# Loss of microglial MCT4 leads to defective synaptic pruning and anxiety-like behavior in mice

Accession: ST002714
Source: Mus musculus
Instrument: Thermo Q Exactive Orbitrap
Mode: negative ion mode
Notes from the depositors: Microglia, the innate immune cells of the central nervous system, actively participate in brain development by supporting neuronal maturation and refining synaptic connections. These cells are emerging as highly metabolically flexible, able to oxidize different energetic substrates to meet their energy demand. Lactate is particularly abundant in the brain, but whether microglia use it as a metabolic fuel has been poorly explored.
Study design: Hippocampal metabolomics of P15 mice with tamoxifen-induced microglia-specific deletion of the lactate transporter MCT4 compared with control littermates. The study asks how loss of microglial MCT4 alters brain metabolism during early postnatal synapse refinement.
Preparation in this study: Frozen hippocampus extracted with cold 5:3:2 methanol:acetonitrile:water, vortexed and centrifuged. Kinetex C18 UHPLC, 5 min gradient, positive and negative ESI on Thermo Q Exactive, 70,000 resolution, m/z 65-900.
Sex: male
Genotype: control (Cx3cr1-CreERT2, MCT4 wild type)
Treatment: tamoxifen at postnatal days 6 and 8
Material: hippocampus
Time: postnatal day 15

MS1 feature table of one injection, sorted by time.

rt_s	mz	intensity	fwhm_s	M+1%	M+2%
115	311.117	3.1e4	10	-	-
115	213.149	2.9e4	4	-	-
115	127.896	2.3e4	8	-	-
115	132.867	1.8e4	9	-	-
115	371.083	1.6e4	8	-	-
115	722.513	1.5e4	16	-	-
115	409.235	1.5e4	2	-	-
115	844.607	1.3e4	12	56	-
115	452.278	1.2e4	9	-	-
115	219.087	1.2e4	9	-	-
115	528.309	8.9e3	6	-	-
115	503.108	8.7e3	8	-	-
115	349.204	8.6e3	3	-	-
115	241.217	8.3e3	11	-	-
115	777.548	7.5e3	12	-	-
115	236.096	7.4e3	8	-	-
115	153.991	7.3e3	5	-	-
115	421.262	7.3e3	12	-	-
115	269.176	7.2e3	5	-	-
115	257.103	6.5e3	9	-	-
115	403.252	6.4e3	7	-	-
115	153.091	6.2e3	6	-	-
115	359.102	6.0e3	3	-	-
115	158.126	5.3e3	3	-	-
115	355.107	5.0e3	13	-	-
116	307.194	7.1e4	3	-	-
116	500.278	9.9e3	12	-	-
116	407.187	9.2e3	2	-	-
116	568.361	7.3e3	10	-	-
116	244.982	4.3e3	5	-	-
116	337.205	9.9e4	1	-	-
116	215.165	2.7e4	3	-	-
116	747.565	1.2e4	9	-	-
116	816.577	9.0e3	11	-	-
116	830.591	8.7e3	11	-	-
116	435.278	5.7e3	18	-	-
117	524.299	5.3e4	3	24	-
117	664.347	2.6e4	3	34	-
117	417.210	2.5e4	3	-	-
117	152.034	2.1e4	3	-	-
117	761.581	1.8e4	8	-	-
117	804.575	1.8e4	11	38	-
117	818.591	1.8e4	13	60	-
117	353.216	1.7e4	3	-	-
117	391.288	1.3e4	23	-	-
117	723.516	9.0e3	15	-	-
117	718.359	6.5e3	4	-	-
117	355.089	6.0e3	9	-	-
117	525.281	4.8e3	5	-	-
117	321.210	4.3e4	2	-	-
117	437.267	1.5e4	4	-	-
117	267.109	1.2e4	12	-	-
117	790.563	8.5e3	9	-	-
117	129.018	4.6e3	5	-	-
118	916.470	6.6e4	3	120	-
118	282.207	6.4e4	7	18	-
118	608.320	3.8e4	4	33	-
118	155.107	1.2e4	8	-	-
118	229.181	1.0e4	4	-	-
118	662.331	8.4e3	3	-	-
118	271.191	7.7e3	6	-	-
118	253.217	7.6e3	17	-	-
118	636.351	7.5e3	4	-	-
118	191.107	7.4e3	3	-	-
118	802.561	6.9e3	12	-	-
118	776.581	6.4e3	9	-	-
118	634.336	3.3e4	4	41	-
118	704.378	1.0e4	3	-	-
118	622.336	8.4e3	4	-	-
119	690.362	5.7e3	2	-	-
119	359.119	5.4e3	7	-	-
119	885.547	5.2e3	7	-	-
119	926.469	4.5e3	2	-	-
119	429.180	6.0e4	11	26	14
119	221.103	4.4e4	12	-	-
119	834.529	4.1e4	9	49	24
119	371.138	4.1e4	14	-	-
119	443.195	3.6e4	14	-	-
119	315.058	3.0e4	2	-	-
119	298.046	2.4e4	2	-	-
119	389.274	2.3e4	39	-	-
119	125.899	1.6e4	3	-	-
119	299.186	1.3e4	3	-	-
119	582.377	1.2e4	10	-	-
119	227.165	1.1e4	6	-	-
119	931.493	9.6e3	4	106	-
119	489.147	8.8e3	8	-	-
119	480.309	8.7e3	4	-	-
119	648.352	7.8e3	2	-	-
119	810.530	7.7e3	7	35	-
119	161.912	7.2e3	8	-	-
119	279.091	7.1e3	11	-	-
119	650.367	5.7e3	3	-	-
119	808.512	5.2e3	5	-	-
119	375.260	5.0e3	15	-	-
119	341.091	4.9e3	6	-	-
119	359.262	4.5e3	9	-	-
119	824.544	4.3e3	4	-	-
119	427.201	3.9e3	7	-	-
119	928.481	3.7e3	4	-	-
119	156.000	3.6e3	6	-	-
120	540.330	8.1e4	3	29	-
120	405.268	7.2e4	2	-	-
120	411.169	3.9e4	16	26	-
120	383.174	3.1e4	12	23	-
120	446.170	3.1e4	16	29	-
120	882.529	3.1e4	10	63	30
120	524.278	1.6e4	9	-	-
120	832.513	1.5e4	9	49	-
120	530.302	8.7e3	3	-	-
120	389.330	7.9e3	3	-	-
120	773.532	5.1e3	13	-	-
120	750.533	3.9e3	6	-	-
120	425.130	3.4e3	5	-	-
120	812.542	2.9e3	4	-	-
120	776.545	1.6e4	10	-	-
120	503.162	9.5e3	14	-	-
120	854.497	9.5e3	8	-	-
120	357.246	9.3e3	17	-	-
120	419.283	7.3e3	16	-	-
120	786.529	6.0e3	8	-	-
120	788.545	4.3e3	4	-	-
120	439.183	3.9e3	10	-	-
120	858.525	3.5e3	5	-	-
121	122.034	1.0e4	4	-	-
121	802.442	5.7e3	6	-	-
121	285.065	5.9e4	2	-	-
121	545.263	8.5e3	19	-	-
122	878.498	3.0e4	6	49	-
122	347.094	4.8e3	7	-	-
122	404.328	4.1e3	9	-	-
122	136.890	7.4e4	10	-	-
122	135.893	2.5e4	10	-	-
122	405.304	1.6e4	33	-	-
122	420.153	1.0e4	14	-	-
122	444.197	9.3e3	12	-	-
122	375.274	8.6e3	12	-	-
122	801.941	8.3e3	5	57	-
122	578.346	8.0e3	4	-	-
122	760.490	7.6e3	13	47	-
122	552.273	7.6e3	8	-	-
122	749.532	7.5e3	17	-	-
122	838.535	7.3e3	12	82	-
122	800.933	5.4e3	3	-	-
122	389.253	5.3e3	17	-	-
122	509.261	5.1e3	10	-	-
122	155.070	4.8e3	3	-	-
122	296.223	4.4e3	4	-	-
122	794.932	3.9e3	4	-	-
122	377.272	3.6e3	5	-	-
122	445.191	3.5e3	3	-	-
122	85.173	3.0e3	8	-	-
122	724.523	2.9e3	5	-	-
123	580.361	1.6e4	4	28	-
123	169.122	7.0e3	6	-	-
123	841.502	4.5e4	2	-	-
124	279.196	6.8e4	2	-	-
124	843.514	8.6e3	3	-	-
124	566.346	8.0e3	4	-	-
124	311.223	5.1e3	9	-	-
124	864.575	5.1e3	12	-	-
124	748.528	1.9e4	16	-	-
124	868.519	1.1e4	2	-	-
124	427.182	4.0e3	6	-	-
125	473.218	4.8e4	3	31	-
125	459.202	1.9e4	4	-	-
125	855.502	1.3e4	2	52	-
125	255.196	8.2e3	7	-	-
125	531.248	3.7e3	9	-	-
125	211.133	1.9e4	2	-	-
126	881.518	1.5e4	3	-	-
126	313.238	7.7e3	7	-	-
126	375.313	5.5e3	5	-	-
126	611.403	4.0e3	7	-	-
127	403.288	3.8e4	31	-	-
127	790.536	2.8e4	15	50	-
127	421.148	1.7e4	13	24	-
127	417.267	7.1e3	16	-	-
127	134.895	4.5e3	5	-	-
127	618.484	4.4e3	4	-	-
127	677.448	3.3e3	7	-	-
127	93.824	3.2e3	8	-	-
127	468.289	9.4e4	35	-	-
127	407.265	8.0e4	38	26	7
127	419.151	4.1e4	14	-	-
127	103.016	2.2e4	2	-	-
127	467.232	1.5e4	27	34	-
127	426.186	1.3e4	27	-	-
127	819.517	1.2e4	4	-	-
127	93.019	8.8e3	3	-	-
127	128.011	7.5e3	4	-	-
127	611.329	6.7e3	5	-	-
127	367.224	6.2e3	10	-	-
127	269.212	4.8e3	2	-	-
127	479.118	4.8e3	6	-	-
127	521.394	4.6e3	3	-	-
127	525.201	4.2e3	5	-	-
127	461.349	3.5e3	5	-	-
127	379.244	3.4e3	4	-	-
128	381.195	7.7e3	26	-	-
128	421.299	7.0e3	21	-	-
128	106.043	6.5e3	4	-	-
128	83.000	5.0e3	5	-	-
128	779.516	4.1e3	16	-	-
128	92.032	3.5e3	5	-	-
128	481.301	4.8e3	23	-	-
128	406.307	4.2e3	17	-	-
128	362.284	3.8e3	6	-	-
128	441.262	3.3e3	6	-	-
129	521.219	4.4e3	10	-	-
129	139.050	3.4e3	5	-	-
130	126.029	1.0e4	4	-	-
130	140.009	6.5e3	12	-	-
130	196.025	5.8e3	3	-	-
130	145.998	5.0e3	4	-	-
130	94.028	3.3e3	3	-	-
130	295.228	1.8e4	3	-	-
130	271.228	1.0e4	2	-	-
130	129.032	8.1e3	6	-	-
130	154.027	5.6e3	3	-	-
130	179.056	4.6e3	4	-	-
130	330.291	3.5e3	3	-	-
130	118.014	3.5e3	3	-	-
131	93.008	9.9e4	8	4	-
131	108.019	9.8e4	8	-	-
131	100.998	7.5e4	5	-	-
131	69.008	5.3e4	8	-	-
131	80.000	3.9e4	5	-	-
131	66.008	3.9e4	12	-	-
131	123.030	3.4e4	12	-	-
131	94.003	3.4e4	8	-	-
131	102.008	2.8e4	6	-	-
131	103.016	2.7e4	4	-	-
131	163.025	2.5e4	11	-	-
131	128.011	2.1e4	4	-	-
131	109.003	2.0e4	6	-	-
131	121.003	1.7e4	6	-	-
131	146.022	9.7e3	7	-	-
131	128.024	7.1e3	5	-	-
131	160.038	6.8e3	12	-	-
131	211.037	5.4e3	5	-	-
131	197.046	5.2e3	4	-	-
131	117.027	4.9e3	3	-	-
131	172.038	4.4e3	4	-	-
131	124.998	4.4e3	8	-	-
131	176.020	4.0e3	3	-	-
131	145.038	3.9e3	3	-	-
132	99.018	1.0e5	12	-	-
132	97.003	4.0e4	8	-	-
132	319.227	1.3e4	3	-	-
132	269.212	7.8e3	8	-	-
132	123.006	6.0e3	12	-	-
132	100.002	5.7e3	13	-	-
132	127.014	3.8e3	5	-	-
132	786.507	9.3e3	5	-	-
132	129.019	5.2e3	5	-	-
133	366.221	8.2e4	27	-	-
133	162.077	1.0e4	23	-	-
133	343.267	5.3e3	22	-	-
133	240.100	4.3e3	8	-	-
133	137.939	4.2e3	3	-	-
133	589.336	4.0e3	4	-	-
133	203.093	4.0e3	7	-	-
133	536.406	3.7e3	3	-	-
133	780.518	3.4e3	10	-	-
134	425.185	4.7e4	27	-	-
134	341.174	4.3e4	12	18	-
134	185.154	3.4e4	3	-	-
134	469.283	2.1e4	29	29	-
134	404.292	1.0e4	29	-	-
134	176.057	7.6e3	13	-	-
134	214.109	3.4e3	3	-	-
134	243.099	3.4e3	5	-	-
134	297.243	2.1e4	3	-	-
134	110.043	4.2e3	8	-	-
135	149.008	1.1e5	2	-	-
135	166.039	6.3e4	1	-	-
135	167.036	4.3e4	2	-	-
135	197.082	5.6e3	11	-	-
135	201.041	5.2e3	9	-	-
135	228.088	3.9e3	3	-	-
135	141.019	9.0e4	5	-	-
135	159.030	6.4e4	6	-	-
135	145.014	6.0e4	10	-	-
135	170.046	4.4e4	6	-	-
135	155.035	4.2e4	6	-	-
135	142.015	3.4e4	6	-	-
135	156.030	3.3e4	10	-	-
135	174.041	3.2e4	19	-	-
135	119.024	3.1e4	10	-	-
135	182.046	2.7e4	6	-	-
135	130.027	2.7e4	16	-	-
135	171.030	2.3e4	6	-	-
135	128.011	2.1e4	6	-	-
135	133.998	2.0e4	4	-	-
135	144.043	1.7e4	17	-	-
135	188.057	1.6e4	19	-	-
135	132.030	1.5e4	6	-	-
135	183.030	1.4e4	17	-	-
135	140.024	1.4e4	12	-	-
135	166.015	1.3e4	7	-	-
135	129.032	1.2e4	6	-	-
135	158.010	1.2e4	13	-	-
135	161.009	1.2e4	20	-	-
135	185.057	8.6e3	6	-	-
135	204.052	5.4e3	18	-	-
136	118.003	7.4e4	4	6	-
136	117.019	7.1e4	5	-	-
136	132.019	5.6e4	6	-	-
136	133.014	5.0e4	10	-	-
136	144.019	4.0e4	6	-	-
136	107.011	3.1e4	4	-	-
136	103.016	2.8e4	4	-	-
136	65.997	2.7e4	12	-	-
136	136.014	2.7e4	10	-	-
136	168.030	2.5e4	6	-	-
136	121.014	2.4e4	10	-	-
136	123.019	2.3e4	12	-	-
136	172.025	2.3e4	6	-	-
136	158.035	2.3e4	4	-	-
136	157.014	2.1e4	8	-	-
136	198.041	2.0e4	10	-	-
136	160.025	1.8e4	6	-	-
136	184.025	1.8e4	7	-	-
136	148.014	1.6e4	5	-	-
136	135.019	1.6e4	7	-	-
136	121.027	1.5e4	5	-	-
136	151.025	1.4e4	10	-	-
136	160.014	1.3e4	6	-	-
136	148.025	1.2e4	6	-	-
136	106.036	1.2e4	14	-	-
136	79.029	1.2e4	13	-	-
136	212.057	1.1e4	19	-	-
136	194.046	1.1e4	4	-	-
136	123.038	1.0e4	17	-	-
136	190.036	1.0e4	14	-	-
136	132.006	1.0e4	45	-	-
136	169.038	9.9e3	9	-	-
136	225.052	8.5e3	19	-	-
136	221.057	8.1e3	15	-	-
136	187.025	7.6e3	20	-	-
136	155.022	7.4e3	7	-	-
136	207.042	7.0e3	7	-	-
136	133.027	6.7e3	19	-	-
136	145.998	6.6e3	7	-	-
136	197.046	6.5e3	4	-	-
136	171.041	6.5e3	9	-	-
136	156.019	6.1e3	11	-	-
136	170.010	5.7e3	11	-	-
136	235.073	5.5e3	3	-	-
136	176.045	5.5e3	7	-	-
136	211.037	5.3e3	5	-	-
136	224.057	5.1e3	5	-	-
136	237.053	4.7e3	8	-	-
136	215.068	4.7e3	11	-	-
136	200.021	4.6e3	8	-	-
136	148.038	4.4e3	8	-	-
136	122.071	3.9e3	7	-	-
136	883.534	8.4e4	4	54	17
136	857.518	3.5e4	4	54	-
136	367.214	2.8e4	16	19	-
136	789.528	1.6e4	31	-	-
136	343.170	1.6e4	22	-	-
136	106.043	9.1e3	6	-	-
136	180.032	6.8e3	6	-	-
136	151.061	4.1e3	7	-	-
136	223.028	4.0e3	5	-	-
137	169.014	1.2e4	8	-	-
137	154.027	1.0e4	6	-	-
137	195.042	9.4e3	12	-	-
137	114.008	7.9e3	8	-	-
137	210.041	7.6e3	17	-	-
137	158.022	7.4e3	7	-	-
137	214.036	6.8e3	11	-	-
137	158.054	6.8e3	26	-	-
137	191.056	6.6e3	7	-	-
137	188.020	5.4e3	5	-	-
137	236.069	4.6e3	7	-	-
137	222.053	4.6e3	5	-	-
137	199.037	7.3e3	20	-	-
137	295.228	6.4e3	3	-	-
137	166.025	3.2e3	4	-	-
138	115.029	4.6e3	3	-	-
139	180.032	8.7e3	3	-	-
139	129.019	5.0e3	5	-	-
139	404.328	4.6e3	2	-	-
140	297.047	5.9e4	2	-	-
140	97.003	4.5e4	8	-	-
140	299.259	1.2e4	4	-	-
140	135.038	5.0e3	15	-	-
140	100.998	5.4e4	8	-	-
140	93.044	5.9e3	18	-	-
140	176.093	4.4e3	4	-	-
140	125.054	3.2e3	4	-	-
141	375.273	9.3e3	20	-	-
141	180.032	7.8e3	5	-	-
141	119.043	7.1e3	15	-	-
141	160.070	5.2e3	14	-	-
141	241.084	5.0e3	14	-	-
141	537.383	5.0e3	3	-	-
